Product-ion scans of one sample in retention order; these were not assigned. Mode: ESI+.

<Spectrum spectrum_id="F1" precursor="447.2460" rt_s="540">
<peaks>
<peak mz="281.1181" intensity="1000"/>
<peak mz="251.1330" intensity="927"/>
<peak mz="406.2598" intensity="756"/>
<peak mz="302.1010" intensity="732"/>
<peak mz="399.1814" intensity="671"/>
<peak mz="185.1341" intensity="537"/>
<peak mz="275.1635" intensity="537"/>
<peak mz="289.1712" intensity="537"/>
<peak mz="407.2211" intensity="537"/>
<peak mz="246.1118" intensity="525"/>
</peaks>
</Spectrum>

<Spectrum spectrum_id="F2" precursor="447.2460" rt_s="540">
<peaks>
<peak mz="366.2224" intensity="1000"/>
<peak mz="441.1669" intensity="658"/>
<peak mz="309.1585" intensity="616"/>
<peak mz="333.1702" intensity="548"/>
<peak mz="213.1173" intensity="534"/>
<peak mz="203.1065" intensity="520"/>
<peak mz="165.1020" intensity="507"/>
<peak mz="360.2638" intensity="507"/>
<peak mz="363.2035" intensity="507"/>
<peak mz="385.2847" intensity="479"/>
</peaks>
</Spectrum>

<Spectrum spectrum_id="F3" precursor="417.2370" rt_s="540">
<peaks>
<peak mz="371.3204" intensity="1000"/>
<peak mz="277.1384" intensity="920"/>
<peak mz="135.1033" intensity="820"/>
<peak mz="358.2209" intensity="780"/>
<peak mz="357.1570" intensity="720"/>
<peak mz="236.1429" intensity="680"/>
<peak mz="313.1503" intensity="680"/>
<peak mz="331.1522" intensity="620"/>
<peak mz="371.2215" intensity="620"/>
<peak mz="315.1477" intensity="600"/>
</peaks>
</Spectrum>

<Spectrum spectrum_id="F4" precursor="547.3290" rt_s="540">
<peaks>
<peak mz="474.3049" intensity="1000"/>
<peak mz="509.2739" intensity="783"/>
<peak mz="167.1154" intensity="761"/>
<peak mz="152.0885" intensity="739"/>
<peak mz="218.1678" intensity="739"/>
<peak mz="380.2107" intensity="717"/>
<peak mz="442.1808" intensity="717"/>
<peak mz="475.3067" intensity="652"/>
<peak mz="493.7047" intensity="652"/>
<peak mz="433.1136" intensity="630"/>
</peaks>
</Spectrum>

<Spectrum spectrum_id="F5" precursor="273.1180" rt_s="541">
<peaks>
<peak mz="143.0876" intensity="1000"/>
<peak mz="157.1021" intensity="527"/>
<peak mz="105.0705" intensity="521"/>
<peak mz="91.0555" intensity="408"/>
<peak mz="129.0737" intensity="378"/>
<peak mz="214.1326" intensity="289"/>
<peak mz="128.0623" intensity="282"/>
<peak mz="137.0888" intensity="232"/>
<peak mz="259.0923" intensity="213"/>
<peak mz="131.0872" intensity="209"/>
</peaks>
</Spectrum>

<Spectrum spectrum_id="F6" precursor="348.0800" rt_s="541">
<peaks>
<peak mz="152.0565" intensity="1000"/>
<peak mz="132.0834" intensity="650"/>
<peak mz="178.0891" intensity="525"/>
<peak mz="152.0487" intensity="278"/>
<peak mz="132.0780" intensity="230"/>
<peak mz="223.1352" intensity="181"/>
<peak mz="108.0803" intensity="132"/>
<peak mz="302.1100" intensity="124"/>
<peak mz="287.1295" intensity="119"/>
<peak mz="103.0533" intensity="118"/>
</peaks>
</Spectrum>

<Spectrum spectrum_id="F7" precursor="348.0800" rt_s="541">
<peaks>
<peak mz="152.0520" intensity="1000"/>
<peak mz="132.0816" intensity="542"/>
<peak mz="178.0992" intensity="460"/>
<peak mz="152.0626" intensity="422"/>
<peak mz="178.0859" intensity="393"/>
<peak mz="223.1394" intensity="240"/>
<peak mz="199.0527" intensity="233"/>
<peak mz="105.0725" intensity="189"/>
<peak mz="142.0098" intensity="132"/>
<peak mz="316.1016" intensity="132"/>
</peaks>
</Spectrum>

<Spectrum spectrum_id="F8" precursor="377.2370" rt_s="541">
<peaks>
<peak mz="249.0569" intensity="1000"/>
<peak mz="192.9997" intensity="930"/>
<peak mz="249.0711" intensity="535"/>
<peak mz="192.9900" intensity="355"/>
<peak mz="95.0639" intensity="333"/>
<peak mz="296.1324" intensity="333"/>
<peak mz="302.2863" intensity="315"/>
<peak mz="337.1758" intensity="296"/>
<peak mz="262.9810" intensity="271"/>
<peak mz="319.2135" intensity="271"/>
</peaks>
</Spectrum>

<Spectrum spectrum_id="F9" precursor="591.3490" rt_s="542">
<peaks>
<peak mz="451.2373" intensity="1000"/>
<peak mz="419.2084" intensity="912"/>
<peak mz="391.2209" intensity="728"/>
<peak mz="193.0930" intensity="360"/>
<peak mz="550.4033" intensity="316"/>
<peak mz="538.3491" intensity="301"/>
<peak mz="367.1649" intensity="294"/>
<peak mz="401.1614" intensity="243"/>
<peak mz="500.1289" intensity="213"/>
<peak mz="277.1926" intensity="206"/>
</peaks>
</Spectrum>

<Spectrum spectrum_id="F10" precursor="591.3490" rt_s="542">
<peaks>
<peak mz="451.2347" intensity="1000"/>
<peak mz="333.2094" intensity="378"/>
<peak mz="500.3395" intensity="333"/>
<peak mz="393.3409" intensity="315"/>
<peak mz="419.2057" intensity="315"/>
<peak mz="387.1832" intensity="311"/>
<peak mz="384.1924" intensity="306"/>
<peak mz="455.2619" intensity="284"/>
<peak mz="347.2499" intensity="261"/>
<peak mz="543.2763" intensity="194"/>
</peaks>
</Spectrum>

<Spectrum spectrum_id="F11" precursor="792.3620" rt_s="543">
<peaks>
<peak mz="155.0705" intensity="1000"/>
<peak mz="241.1076" intensity="376"/>
<peak mz="69.0366" intensity="127"/>
<peak mz="327.1501" intensity="122"/>
<peak mz="345.1731" intensity="78"/>
<peak mz="413.1880" intensity="72"/>
<peak mz="744.3448" intensity="67"/>
<peak mz="398.6652" intensity="63"/>
<peak mz="775.3569" intensity="58"/>
<peak mz="327.1345" intensity="57"/>
</peaks>
</Spectrum>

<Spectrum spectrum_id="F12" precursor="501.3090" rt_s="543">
<peaks>
<peak mz="206.0462" intensity="1000"/>
<peak mz="296.2963" intensity="954"/>
<peak mz="379.1174" intensity="304"/>
<peak mz="363.3312" intensity="273"/>
<peak mz="379.1039" intensity="81"/>
<peak mz="157.0959" intensity="77"/>
<peak mz="443.1998" intensity="64"/>
<peak mz="221.1553" intensity="61"/>
<peak mz="475.1804" intensity="58"/>
<peak mz="341.3501" intensity="54"/>
</peaks>
</Spectrum>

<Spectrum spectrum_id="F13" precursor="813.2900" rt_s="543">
<peaks>
<peak mz="813.2968" intensity="1000"/>
<peak mz="314.1846" intensity="65"/>
<peak mz="469.1445" intensity="39"/>
<peak mz="782.3714" intensity="39"/>
<peak mz="798.2971" intensity="35"/>
<peak mz="415.1225" intensity="33"/>
<peak mz="620.3416" intensity="33"/>
<peak mz="349.1948" intensity="30"/>
<peak mz="583.1474" intensity="29"/>
<peak mz="700.6947" intensity="28"/>
</peaks>
</Spectrum>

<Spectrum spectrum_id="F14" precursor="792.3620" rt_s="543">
<peaks>
<peak mz="155.0706" intensity="1000"/>
<peak mz="241.1151" intensity="460"/>
<peak mz="327.1530" intensity="256"/>
<peak mz="327.1381" intensity="196"/>
<peak mz="259.1170" intensity="127"/>
<peak mz="241.1003" intensity="112"/>
<peak mz="413.1760" intensity="91"/>
<peak mz="367.1596" intensity="76"/>
<peak mz="207.0812" intensity="70"/>
<peak mz="413.2012" intensity="50"/>
</peaks>
</Spectrum>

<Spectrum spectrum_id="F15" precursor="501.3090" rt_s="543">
<peaks>
<peak mz="206.0476" intensity="1000"/>
<peak mz="296.2944" intensity="524"/>
<peak mz="379.1060" intensity="448"/>
<peak mz="363.3369" intensity="244"/>
<peak mz="501.3038" intensity="103"/>
<peak mz="323.1786" intensity="96"/>
<peak mz="151.0887" intensity="93"/>
<peak mz="458.2540" intensity="76"/>
<peak mz="296.3109" intensity="75"/>
<peak mz="427.2492" intensity="68"/>
</peaks>
</Spectrum>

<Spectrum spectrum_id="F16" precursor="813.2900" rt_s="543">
<peaks>
<peak mz="813.2911" intensity="1000"/>
<peak mz="555.1865" intensity="66"/>
<peak mz="469.1670" intensity="61"/>
<peak mz="367.1486" intensity="51"/>
<peak mz="636.3788" intensity="50"/>
<peak mz="367.1631" intensity="38"/>
<peak mz="532.4075" intensity="37"/>
<peak mz="616.1077" intensity="37"/>
<peak mz="763.1185" intensity="37"/>
<peak mz="281.0981" intensity="34"/>
</peaks>
</Spectrum>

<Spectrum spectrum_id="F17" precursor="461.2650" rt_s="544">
<peaks>
<peak mz="379.1093" intensity="1000"/>
<peak mz="210.9167" intensity="746"/>
<peak mz="380.1122" intensity="504"/>
<peak mz="210.9267" intensity="409"/>
<peak mz="153.0266" intensity="314"/>
<peak mz="401.2327" intensity="292"/>
<peak mz="280.2450" intensity="252"/>
<peak mz="379.0911" intensity="251"/>
<peak mz="299.1185" intensity="240"/>
<peak mz="360.1722" intensity="234"/>
</peaks>
</Spectrum>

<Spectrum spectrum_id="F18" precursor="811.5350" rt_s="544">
<peaks>
<peak mz="811.5323" intensity="1000"/>
<peak mz="742.2729" intensity="59"/>
<peak mz="435.2181" intensity="56"/>
<peak mz="420.2119" intensity="54"/>
<peak mz="489.2708" intensity="54"/>
<peak mz="340.8779" intensity="50"/>
<peak mz="717.3016" intensity="46"/>
<peak mz="787.8106" intensity="42"/>
<peak mz="623.2688" intensity="41"/>
<peak mz="780.2397" intensity="41"/>
</peaks>
</Spectrum>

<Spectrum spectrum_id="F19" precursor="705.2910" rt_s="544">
<peaks>
<peak mz="705.2993" intensity="1000"/>
<peak mz="671.3035" intensity="257"/>
<peak mz="594.2473" intensity="103"/>
<peak mz="691.8710" intensity="74"/>
<peak mz="428.2625" intensity="70"/>
<peak mz="699.7177" intensity="62"/>
<peak mz="170.0735" intensity="54"/>
<peak mz="476.9485" intensity="51"/>
<peak mz="204.1549" intensity="46"/>
<peak mz="383.1361" intensity="45"/>
</peaks>
</Spectrum>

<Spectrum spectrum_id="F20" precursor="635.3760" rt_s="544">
<peaks>
<peak mz="538.1031" intensity="1000"/>
<peak mz="571.4431" intensity="683"/>
<peak mz="362.1398" intensity="519"/>
<peak mz="618.3771" intensity="494"/>
<peak mz="361.1053" intensity="481"/>
<peak mz="586.7731" intensity="481"/>
<peak mz="578.2546" intensity="430"/>
<peak mz="217.1087" intensity="418"/>
<peak mz="397.2914" intensity="418"/>
<peak mz="514.3284" intensity="393"/>
</peaks>
</Spectrum>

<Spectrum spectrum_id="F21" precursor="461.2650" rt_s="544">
<peaks>
<peak mz="379.1191" intensity="1000"/>
<peak mz="175.0327" intensity="499"/>
<peak mz="210.9284" intensity="428"/>
<peak mz="210.9180" intensity="376"/>
<peak mz="380.1098" intensity="352"/>
<peak mz="179.1505" intensity="350"/>
<peak mz="379.1085" intensity="324"/>
<peak mz="381.1306" intensity="291"/>
<peak mz="407.2923" intensity="273"/>
<peak mz="253.9492" intensity="255"/>
</peaks>
</Spectrum>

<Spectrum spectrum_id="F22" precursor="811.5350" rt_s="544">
<peaks>
<peak mz="811.5295" intensity="1000"/>
<peak mz="665.8588" intensity="557"/>
<peak mz="160.0784" intensity="363"/>
<peak mz="749.1038" intensity="337"/>
<peak mz="145.0557" intensity="259"/>
<peak mz="794.5225" intensity="228"/>
<peak mz="552.8881" intensity="205"/>
<peak mz="667.2200" intensity="181"/>
<peak mz="765.3547" intensity="161"/>
<peak mz="334.1618" intensity="156"/>
</peaks>
</Spectrum>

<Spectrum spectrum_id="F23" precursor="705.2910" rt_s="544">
<peaks>
<peak mz="705.2947" intensity="1000"/>
<peak mz="585.0492" intensity="218"/>
<peak mz="401.1257" intensity="175"/>
<peak mz="431.7212" intensity="132"/>
<peak mz="357.1626" intensity="129"/>
<peak mz="591.7119" intensity="117"/>
<peak mz="696.8470" intensity="117"/>
<peak mz="335.2267" intensity="102"/>
<peak mz="413.1678" intensity="92"/>
<peak mz="531.2238" intensity="92"/>
</peaks>
</Spectrum>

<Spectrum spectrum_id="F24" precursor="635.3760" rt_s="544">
<peaks>
<peak mz="598.3910" intensity="1000"/>
<peak mz="618.2662" intensity="948"/>
<peak mz="144.0845" intensity="759"/>
<peak mz="161.1363" intensity="707"/>
<peak mz="510.2133" intensity="690"/>
<peak mz="133.0802" intensity="655"/>
<peak mz="387.2786" intensity="655"/>
<peak mz="496.1426" intensity="655"/>
<peak mz="427.1863" intensity="638"/>
<peak mz="158.0944" intensity="604"/>
</peaks>
</Spectrum>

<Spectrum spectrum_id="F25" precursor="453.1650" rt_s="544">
<peaks>
<peak mz="297.1094" intensity="1000"/>
<peak mz="253.1294" intensity="597"/>
<peak mz="297.1304" intensity="194"/>
<peak mz="379.1311" intensity="163"/>
<peak mz="422.1977" intensity="141"/>
<peak mz="298.1101" intensity="138"/>
<peak mz="253.1200" intensity="136"/>
<peak mz="93.0707" intensity="135"/>
<peak mz="331.1620" intensity="135"/>
<peak mz="214.1032" intensity="127"/>
</peaks>
</Spectrum>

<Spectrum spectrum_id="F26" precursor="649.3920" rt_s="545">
<peaks>
<peak mz="387.2328" intensity="1000"/>
<peak mz="452.7938" intensity="1000"/>
<peak mz="527.2350" intensity="929"/>
<peak mz="453.1376" intensity="905"/>
<peak mz="472.3127" intensity="881"/>
<peak mz="262.1043" intensity="857"/>
<peak mz="243.1534" intensity="833"/>
<peak mz="602.8664" intensity="762"/>
<peak mz="479.1576" intensity="738"/>
<peak mz="601.2781" intensity="667"/>
</peaks>
</Spectrum>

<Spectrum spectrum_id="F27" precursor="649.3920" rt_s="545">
<peaks>
<peak mz="649.3854" intensity="1000"/>
<peak mz="513.2045" intensity="205"/>
<peak mz="360.2473" intensity="134"/>
<peak mz="465.7635" intensity="129"/>
<peak mz="448.2118" intensity="117"/>
<peak mz="420.9266" intensity="103"/>
<peak mz="502.2188" intensity="96"/>
<peak mz="321.2444" intensity="86"/>
<peak mz="384.2143" intensity="84"/>
<peak mz="363.2359" intensity="81"/>
</peaks>
</Spectrum>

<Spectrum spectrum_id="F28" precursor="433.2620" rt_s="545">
<peaks>
<peak mz="251.1579" intensity="1000"/>
<peak mz="279.1644" intensity="994"/>
<peak mz="247.1321" intensity="702"/>
<peak mz="279.1540" intensity="591"/>
<peak mz="219.1309" intensity="418"/>
<peak mz="253.1219" intensity="405"/>
<peak mz="219.1422" intensity="385"/>
<peak mz="191.1485" intensity="371"/>
<peak mz="374.2463" intensity="371"/>
<peak mz="415.2782" intensity="371"/>
</peaks>
</Spectrum>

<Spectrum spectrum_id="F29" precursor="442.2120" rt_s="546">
<peaks>
<peak mz="324.3215" intensity="1000"/>
<peak mz="324.3406" intensity="284"/>
<peak mz="361.1409" intensity="210"/>
<peak mz="174.9429" intensity="174"/>
<peak mz="192.9460" intensity="150"/>
<peak mz="93.0704" intensity="71"/>
<peak mz="123.0832" intensity="69"/>
<peak mz="187.1580" intensity="66"/>
<peak mz="396.2557" intensity="64"/>
<peak mz="235.1407" intensity="63"/>
</peaks>
</Spectrum>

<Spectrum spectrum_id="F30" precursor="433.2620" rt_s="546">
<peaks>
<peak mz="279.1608" intensity="1000"/>
<peak mz="433.2639" intensity="883"/>
<peak mz="251.1627" intensity="423"/>
<peak mz="219.1390" intensity="421"/>
<peak mz="197.1453" intensity="369"/>
<peak mz="415.2660" intensity="303"/>
<peak mz="293.1839" intensity="229"/>
<peak mz="373.2313" intensity="223"/>
<peak mz="351.1822" intensity="215"/>
<peak mz="249.1633" intensity="207"/>
</peaks>
</Spectrum>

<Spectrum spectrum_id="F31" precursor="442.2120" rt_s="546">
<peaks>
<peak mz="324.3280" intensity="1000"/>
<peak mz="361.1355" intensity="243"/>
<peak mz="386.1215" intensity="71"/>
<peak mz="192.9443" intensity="65"/>
<peak mz="133.1015" intensity="60"/>
<peak mz="176.0791" intensity="55"/>
</peaks>
</Spectrum>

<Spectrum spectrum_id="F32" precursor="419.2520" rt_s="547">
<peaks>
<peak mz="192.1241" intensity="1000"/>
<peak mz="107.0972" intensity="703"/>
<peak mz="130.0668" intensity="640"/>
<peak mz="361.2309" intensity="609"/>
<peak mz="215.0782" intensity="562"/>
<peak mz="379.1944" intensity="562"/>
<peak mz="304.1559" intensity="515"/>
<peak mz="359.0902" intensity="437"/>
<peak mz="401.3037" intensity="437"/>
<peak mz="130.0529" intensity="422"/>
</peaks>
</Spectrum>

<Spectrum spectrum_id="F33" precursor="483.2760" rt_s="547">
<peaks>
<peak mz="483.2771" intensity="1000"/>
<peak mz="384.2378" intensity="477"/>
<peak mz="442.2026" intensity="365"/>
<peak mz="397.2009" intensity="334"/>
<peak mz="458.9480" intensity="334"/>
<peak mz="452.7812" intensity="314"/>
<peak mz="262.1259" intensity="294"/>
<peak mz="423.2225" intensity="284"/>
<peak mz="361.2396" intensity="274"/>
<peak mz="312.2033" intensity="264"/>
</peaks>
</Spectrum>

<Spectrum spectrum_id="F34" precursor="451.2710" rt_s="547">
<peaks>
<peak mz="451.2717" intensity="1000"/>
<peak mz="375.1422" intensity="553"/>
<peak mz="405.2913" intensity="540"/>
<peak mz="209.1360" intensity="526"/>
<peak mz="374.2088" intensity="513"/>
<peak mz="434.2446" intensity="513"/>
<peak mz="100.1098" intensity="499"/>
<peak mz="249.1170" intensity="499"/>
<peak mz="371.1671" intensity="499"/>
<peak mz="113.0173" intensity="459"/>
</peaks>
</Spectrum>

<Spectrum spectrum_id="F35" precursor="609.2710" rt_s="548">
<peaks>
<peak mz="573.2625" intensity="1000"/>
<peak mz="241.1718" intensity="923"/>
<peak mz="423.0146" intensity="646"/>
<peak mz="308.1328" intensity="600"/>
<peak mz="331.1579" intensity="600"/>
<peak mz="210.0859" intensity="554"/>
<peak mz="538.2455" intensity="554"/>
<peak mz="456.1323" intensity="523"/>
<peak mz="400.1542" intensity="507"/>
<peak mz="107.0514" intensity="461"/>
</peaks>
</Spectrum>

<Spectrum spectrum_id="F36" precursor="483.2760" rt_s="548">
<peaks>
<peak mz="154.1290" intensity="1000"/>
<peak mz="461.2970" intensity="1000"/>
<peak mz="361.1389" intensity="888"/>
<peak mz="442.2737" intensity="870"/>
<peak mz="407.2575" intensity="852"/>
<peak mz="148.0868" intensity="741"/>
<peak mz="141.0948" intensity="685"/>
<peak mz="161.1396" intensity="666"/>
<peak mz="157.0507" intensity="648"/>
<peak mz="100.1105" intensity="629"/>
</peaks>
</Spectrum>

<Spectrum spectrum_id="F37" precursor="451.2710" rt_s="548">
<peaks>
<peak mz="369.1439" intensity="1000"/>
<peak mz="451.2726" intensity="999"/>
<peak mz="132.0784" intensity="921"/>
<peak mz="97.0724" intensity="781"/>
<peak mz="213.1306" intensity="640"/>
<peak mz="348.2025" intensity="537"/>
<peak mz="415.2612" intensity="524"/>
<peak mz="97.0676" intensity="501"/>
<peak mz="309.1144" intensity="461"/>
<peak mz="313.2153" intensity="461"/>
</peaks>
</Spectrum>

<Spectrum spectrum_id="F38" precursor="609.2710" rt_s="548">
<peaks>
<peak mz="609.2687" intensity="1000"/>
<peak mz="309.1492" intensity="348"/>
<peak mz="386.6940" intensity="195"/>
<peak mz="393.2380" intensity="190"/>
<peak mz="133.0939" intensity="185"/>
<peak mz="592.2522" intensity="167"/>
<peak mz="529.5292" intensity="162"/>
<peak mz="373.2391" intensity="158"/>
<peak mz="227.0938" intensity="153"/>
<peak mz="254.0160" intensity="148"/>
</peaks>
</Spectrum>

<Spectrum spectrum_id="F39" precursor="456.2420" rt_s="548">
<peaks>
<peak mz="415.2114" intensity="1000"/>
<peak mz="100.1175" intensity="504"/>
<peak mz="411.2612" intensity="405"/>
<peak mz="294.7705" intensity="388"/>
<peak mz="302.8104" intensity="363"/>
<peak mz="456.2392" intensity="355"/>
<peak mz="345.0942" intensity="347"/>
<peak mz="349.1908" intensity="297"/>
<peak mz="340.1790" intensity="281"/>
<peak mz="297.3044" intensity="273"/>
</peaks>
</Spectrum>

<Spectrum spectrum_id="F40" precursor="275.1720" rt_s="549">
<peaks>
<peak mz="105.0720" intensity="1000"/>
<peak mz="91.0545" intensity="701"/>
<peak mz="189.1770" intensity="655"/>
<peak mz="243.0930" intensity="649"/>
<peak mz="135.1181" intensity="487"/>
<peak mz="123.1188" intensity="454"/>
<peak mz="119.0837" intensity="433"/>
<peak mz="119.0893" intensity="402"/>
<peak mz="107.0840" intensity="392"/>
<peak mz="105.0647" intensity="381"/>
</peaks>
</Spectrum>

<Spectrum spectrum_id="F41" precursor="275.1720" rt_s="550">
<peaks>
<peak mz="91.0521" intensity="1000"/>
<peak mz="93.0737" intensity="788"/>
<peak mz="95.0902" intensity="760"/>
<peak mz="102.9315" intensity="577"/>
<peak mz="243.0842" intensity="567"/>
<peak mz="243.0926" intensity="531"/>
<peak mz="233.0830" intensity="507"/>
<peak mz="107.0913" intensity="465"/>
<peak mz="231.1727" intensity="465"/>
<peak mz="169.0870" intensity="380"/>
</peaks>
</Spectrum>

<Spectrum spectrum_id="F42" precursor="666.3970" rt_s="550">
<peaks>
<peak mz="666.3989" intensity="1000"/>
<peak mz="435.1725" intensity="365"/>
<peak mz="209.1338" intensity="317"/>
<peak mz="122.0975" intensity="206"/>
<peak mz="626.1443" intensity="206"/>
<peak mz="658.3251" intensity="180"/>
<peak mz="456.0657" intensity="174"/>
<peak mz="568.2394" intensity="174"/>
<peak mz="177.1341" intensity="158"/>
<peak mz="412.2950" intensity="158"/>
</peaks>
</Spectrum>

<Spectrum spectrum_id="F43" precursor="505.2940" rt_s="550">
<peaks>
<peak mz="487.3023" intensity="1000"/>
<peak mz="469.2841" intensity="732"/>
<peak mz="301.1554" intensity="690"/>
<peak mz="456.2606" intensity="591"/>
<peak mz="260.1491" intensity="577"/>
<peak mz="415.1471" intensity="535"/>
<peak mz="443.3102" intensity="479"/>
<peak mz="488.2974" intensity="479"/>
<peak mz="459.3111" intensity="465"/>
<peak mz="144.0855" intensity="451"/>
</peaks>
</Spectrum>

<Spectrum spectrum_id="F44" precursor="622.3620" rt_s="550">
<peaks>
<peak mz="537.2504" intensity="1000"/>
<peak mz="605.2865" intensity="1000"/>
<peak mz="316.1712" intensity="970"/>
<peak mz="477.7216" intensity="939"/>
<peak mz="523.5028" intensity="939"/>
<peak mz="138.0442" intensity="909"/>
<peak mz="412.8247" intensity="909"/>
<peak mz="547.1662" intensity="909"/>
<peak mz="604.2241" intensity="909"/>
<peak mz="561.3075" intensity="878"/>
</peaks>
</Spectrum>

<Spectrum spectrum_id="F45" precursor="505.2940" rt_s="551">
<peaks>
<peak mz="453.7686" intensity="1000"/>
<peak mz="266.0272" intensity="921"/>
<peak mz="347.2616" intensity="810"/>
<peak mz="221.1057" intensity="714"/>
<peak mz="487.3431" intensity="714"/>
<peak mz="424.1325" intensity="688"/>
<peak mz="369.1283" intensity="603"/>
<peak mz="475.2917" intensity="603"/>
<peak mz="460.1894" intensity="540"/>
<peak mz="463.8753" intensity="540"/>
</peaks>
</Spectrum>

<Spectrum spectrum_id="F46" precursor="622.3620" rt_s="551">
<peaks>
<peak mz="495.2068" intensity="1000"/>
<peak mz="414.3104" intensity="852"/>
<peak mz="398.7465" intensity="796"/>
<peak mz="234.1246" intensity="778"/>
<peak mz="577.2885" intensity="760"/>
<peak mz="247.1191" intensity="648"/>
<peak mz="492.0958" intensity="611"/>
<peak mz="392.2533" intensity="537"/>
<peak mz="551.1400" intensity="537"/>
<peak mz="482.2567" intensity="519"/>
</peaks>
</Spectrum>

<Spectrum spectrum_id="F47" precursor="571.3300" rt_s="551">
<peaks>
<peak mz="571.3246" intensity="1000"/>
<peak mz="193.0519" intensity="588"/>
<peak mz="143.1153" intensity="567"/>
<peak mz="540.4313" intensity="525"/>
<peak mz="205.1365" intensity="505"/>
<peak mz="387.1516" intensity="464"/>
<peak mz="553.3099" intensity="453"/>
<peak mz="311.0671" intensity="422"/>
<peak mz="100.1175" intensity="412"/>
<peak mz="113.0838" intensity="412"/>
</peaks>
</Spectrum>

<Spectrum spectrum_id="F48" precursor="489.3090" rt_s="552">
<peaks>
<peak mz="221.1301" intensity="1000"/>
<peak mz="367.1672" intensity="785"/>
<peak mz="133.0878" intensity="613"/>
<peak mz="85.0672" intensity="505"/>
<peak mz="286.0706" intensity="494"/>
<peak mz="246.1573" intensity="441"/>
<peak mz="223.0980" intensity="419"/>
<peak mz="105.0614" intensity="387"/>
<peak mz="253.8649" intensity="365"/>
<peak mz="427.0078" intensity="333"/>
</peaks>
</Spectrum>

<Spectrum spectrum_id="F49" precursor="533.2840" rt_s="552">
<peaks>
<peak mz="430.2448" intensity="1000"/>
<peak mz="145.1087" intensity="984"/>
<peak mz="450.3547" intensity="765"/>
<peak mz="515.2604" intensity="765"/>
<peak mz="426.1872" intensity="625"/>
<peak mz="276.1430" intensity="594"/>
<peak mz="451.2389" intensity="562"/>
<peak mz="124.0906" intensity="547"/>
<peak mz="363.0993" intensity="547"/>
<peak mz="475.2432" intensity="516"/>
</peaks>
</Spectrum>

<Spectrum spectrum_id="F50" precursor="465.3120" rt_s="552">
<peaks>
<peak mz="418.3406" intensity="1000"/>
<peak mz="418.3599" intensity="324"/>
<peak mz="419.3450" intensity="241"/>
<peak mz="331.1958" intensity="212"/>
<peak mz="271.1241" intensity="201"/>
<peak mz="406.3155" intensity="201"/>
<peak mz="405.3073" intensity="198"/>
<peak mz="125.1095" intensity="146"/>
<peak mz="319.3143" intensity="127"/>
<peak mz="436.2519" intensity="127"/>
</peaks>
</Spectrum>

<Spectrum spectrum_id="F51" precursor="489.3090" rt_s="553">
<peaks>
<peak mz="367.1026" intensity="1000"/>
<peak mz="417.2003" intensity="757"/>
<peak mz="207.0641" intensity="731"/>
<peak mz="319.3983" intensity="718"/>
<peak mz="401.3218" intensity="667"/>
<peak mz="449.2932" intensity="577"/>
<peak mz="300.1573" intensity="526"/>
<peak mz="292.1667" intensity="513"/>
<peak mz="331.2036" intensity="513"/>
<peak mz="109.1009" intensity="474"/>
</peaks>
</Spectrum>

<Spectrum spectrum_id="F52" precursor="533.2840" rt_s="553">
<peaks>
<peak mz="533.2791" intensity="1000"/>
<peak mz="493.2989" intensity="898"/>
<peak mz="391.1385" intensity="884"/>
<peak mz="199.1635" intensity="730"/>
<peak mz="252.1590" intensity="702"/>
<peak mz="475.3064" intensity="617"/>
<peak mz="160.0800" intensity="603"/>
<peak mz="314.0099" intensity="575"/>
<peak mz="338.0358" intensity="533"/>
<peak mz="397.3418" intensity="505"/>
</peaks>
</Spectrum>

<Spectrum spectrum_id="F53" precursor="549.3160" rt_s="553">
<peaks>
<peak mz="487.8161" intensity="1000"/>
<peak mz="121.1044" intensity="936"/>
<peak mz="452.0873" intensity="887"/>
<peak mz="133.1110" intensity="726"/>
<peak mz="331.1725" intensity="710"/>
<peak mz="532.3165" intensity="613"/>
<peak mz="394.2005" intensity="597"/>
<peak mz="482.0925" intensity="597"/>
<peak mz="432.2831" intensity="532"/>
<peak mz="371.1086" intensity="516"/>
</peaks>
</Spectrum>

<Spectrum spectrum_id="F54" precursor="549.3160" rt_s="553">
<peaks>
<peak mz="361.1061" intensity="1000"/>
<peak mz="350.2129" intensity="528"/>
<peak mz="359.2356" intensity="417"/>
<peak mz="531.2609" intensity="346"/>
<peak mz="512.8342" intensity="339"/>
<peak mz="233.1798" intensity="323"/>
<peak mz="518.2996" intensity="307"/>
<peak mz="199.1071" intensity="284"/>
<peak mz="101.0648" intensity="260"/>
<peak mz="444.9091" intensity="260"/>
</peaks>
</Spectrum>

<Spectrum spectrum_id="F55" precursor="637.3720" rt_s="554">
<peaks>
<peak mz="491.1370" intensity="1000"/>
<peak mz="444.1974" intensity="716"/>
<peak mz="436.7382" intensity="704"/>
<peak mz="341.2214" intensity="543"/>
<peak mz="277.2215" intensity="531"/>
<peak mz="194.1221" intensity="506"/>
<peak mz="414.1300" intensity="469"/>
<peak mz="164.0887" intensity="457"/>
<peak mz="496.7328" intensity="445"/>
<peak mz="620.1821" intensity="432"/>
</peaks>
</Spectrum>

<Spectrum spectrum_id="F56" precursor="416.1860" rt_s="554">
<peaks>
<peak mz="293.8155" intensity="1000"/>
<peak mz="298.2924" intensity="617"/>
<peak mz="307.2305" intensity="617"/>
<peak mz="335.1895" intensity="589"/>
<peak mz="399.3053" intensity="477"/>
<peak mz="179.0701" intensity="463"/>
<peak mz="290.1859" intensity="435"/>
<peak mz="360.1748" intensity="393"/>
<peak mz="371.2121" intensity="393"/>
<peak mz="111.1172" intensity="379"/>
</peaks>
</Spectrum>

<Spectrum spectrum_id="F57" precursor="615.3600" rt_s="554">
<peaks>
<peak mz="251.0722" intensity="1000"/>
<peak mz="160.0741" intensity="984"/>
<peak mz="459.2175" intensity="812"/>
<peak mz="575.7167" intensity="703"/>
<peak mz="249.1995" intensity="672"/>
<peak mz="89.0648" intensity="609"/>
<peak mz="532.1669" intensity="484"/>
<peak mz="337.2264" intensity="469"/>
<peak mz="429.1867" intensity="469"/>
<peak mz="115.0771" intensity="453"/>
</peaks>
</Spectrum>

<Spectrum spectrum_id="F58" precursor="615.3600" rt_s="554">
<peaks>
<peak mz="227.2153" intensity="1000"/>
<peak mz="488.8236" intensity="859"/>
<peak mz="207.0599" intensity="750"/>
<peak mz="526.3578" intensity="703"/>
<peak mz="277.1918" intensity="578"/>
<peak mz="575.3417" intensity="562"/>
<peak mz="126.1310" intensity="531"/>
<peak mz="294.1317" intensity="531"/>
<peak mz="236.1076" intensity="516"/>
<peak mz="458.7884" intensity="516"/>
</peaks>
</Spectrum>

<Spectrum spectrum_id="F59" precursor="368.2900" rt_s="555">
<peaks>
<peak mz="225.1363" intensity="1000"/>
<peak mz="231.0939" intensity="950"/>
<peak mz="328.1521" intensity="889"/>
<peak mz="287.1203" intensity="716"/>
<peak mz="217.1635" intensity="654"/>
<peak mz="263.1740" intensity="580"/>
<peak mz="238.1183" intensity="568"/>
<peak mz="205.1266" intensity="531"/>
<peak mz="200.1582" intensity="506"/>
<peak mz="135.0851" intensity="469"/>
</peaks>
</Spectrum>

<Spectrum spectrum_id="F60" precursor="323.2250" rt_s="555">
<peaks>
<peak mz="241.1790" intensity="1000"/>
<peak mz="241.1679" intensity="743"/>
<peak mz="195.0672" intensity="135"/>
<peak mz="283.2265" intensity="135"/>
<peak mz="242.1719" intensity="123"/>
<peak mz="181.1625" intensity="117"/>
<peak mz="264.2689" intensity="117"/>
<peak mz="233.2267" intensity="107"/>
<peak mz="133.1080" intensity="104"/>
<peak mz="223.1388" intensity="104"/>
</peaks>
</Spectrum>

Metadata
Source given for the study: cover crops
Preparation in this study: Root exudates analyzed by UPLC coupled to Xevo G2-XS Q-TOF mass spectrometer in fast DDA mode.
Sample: material: root exudate
Dataset: CoverCrop RootExudates LCMS/MS DDA
